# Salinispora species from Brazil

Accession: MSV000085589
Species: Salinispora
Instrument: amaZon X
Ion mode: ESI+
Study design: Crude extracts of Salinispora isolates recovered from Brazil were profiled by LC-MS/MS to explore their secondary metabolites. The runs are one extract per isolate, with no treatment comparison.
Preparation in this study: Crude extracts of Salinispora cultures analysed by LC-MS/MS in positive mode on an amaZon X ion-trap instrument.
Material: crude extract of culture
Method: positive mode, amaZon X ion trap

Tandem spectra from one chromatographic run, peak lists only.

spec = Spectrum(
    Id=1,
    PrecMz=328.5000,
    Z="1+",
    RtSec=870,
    peak_list={212.103: 63, 212.897: 5, 266.243: 9, 267.959: 3, 273.147: 6, 310.194: 100, 311.067: 12, 319.086: 11}
)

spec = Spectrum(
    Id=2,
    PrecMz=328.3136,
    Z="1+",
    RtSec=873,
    peak_list={211.991: 17, 212.251: 9, 230.148: 9, 271.054: 34, 300.023: 50, 310.192: 100, 311.139: 21}
)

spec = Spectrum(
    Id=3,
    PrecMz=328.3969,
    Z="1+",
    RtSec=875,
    peak_list={212.041: 35, 213.117: 4, 230.117: 4, 310.216: 100, 311.148: 7}
)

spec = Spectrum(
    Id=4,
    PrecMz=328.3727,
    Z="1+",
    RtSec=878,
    peak_list={212.040: 83, 230.085: 25, 256.989: 5, 265.178: 8, 310.110: 100, 310.315: 34, 311.173: 57}
)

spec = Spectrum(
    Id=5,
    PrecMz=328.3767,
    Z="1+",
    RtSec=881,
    peak_list={212.003: 51, 212.961: 35, 213.225: 12, 230.108: 43, 310.220: 100, 311.048: 38}
)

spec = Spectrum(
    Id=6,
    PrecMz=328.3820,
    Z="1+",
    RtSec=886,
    peak_list={212.086: 30, 212.197: 5, 213.086: 14, 229.994: 100, 310.148: 90, 310.333: 27, 311.148: 31}
)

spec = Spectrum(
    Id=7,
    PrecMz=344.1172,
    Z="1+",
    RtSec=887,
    peak_list={223.116: 17, 228.023: 100, 245.054: 11, 270.111: 4, 272.188: 21, 273.292: 10, 275.086: 14, 325.211: 43, 334.117: 72}
)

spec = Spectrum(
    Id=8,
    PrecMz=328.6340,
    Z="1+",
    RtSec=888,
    peak_list={212.074: 100, 215.116: 5, 228.023: 3, 230.058: 69, 231.085: 5, 310.159: 92, 311.118: 5}
)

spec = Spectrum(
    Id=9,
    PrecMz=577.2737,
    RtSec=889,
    peak_list={245.242: 36, 287.992: 52, 310.151: 53, 342.351: 30, 358.961: 23, 364.117: 23, 366.867: 29, 423.254: 34, 424.091: 29, 425.137: 55, 482.557: 90, 489.163: 28, 494.148: 28, 502.609: 41, 509.211: 25, 528.188: 32, 539.119: 22, 541.219: 28, 558.526: 25, 559.117: 100, 560.140: 62, 565.742: 26}
)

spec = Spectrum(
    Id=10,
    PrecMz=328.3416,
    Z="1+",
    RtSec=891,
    peak_list={204.054: 1, 212.069: 100, 213.117: 1, 215.085: 2, 228.180: 4, 230.084: 73, 231.053: 9, 295.148: 1, 310.194: 42, 311.255: 11, 319.054: 2}
)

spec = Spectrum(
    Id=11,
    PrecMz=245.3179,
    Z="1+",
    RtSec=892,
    peak_list={203.023: 5, 217.114: 100, 218.054: 8, 221.960: 5, 226.148: 6, 227.964: 6, 228.166: 3}
)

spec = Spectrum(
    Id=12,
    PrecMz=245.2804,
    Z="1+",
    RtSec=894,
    peak_list={200.024: 4, 217.131: 100}
)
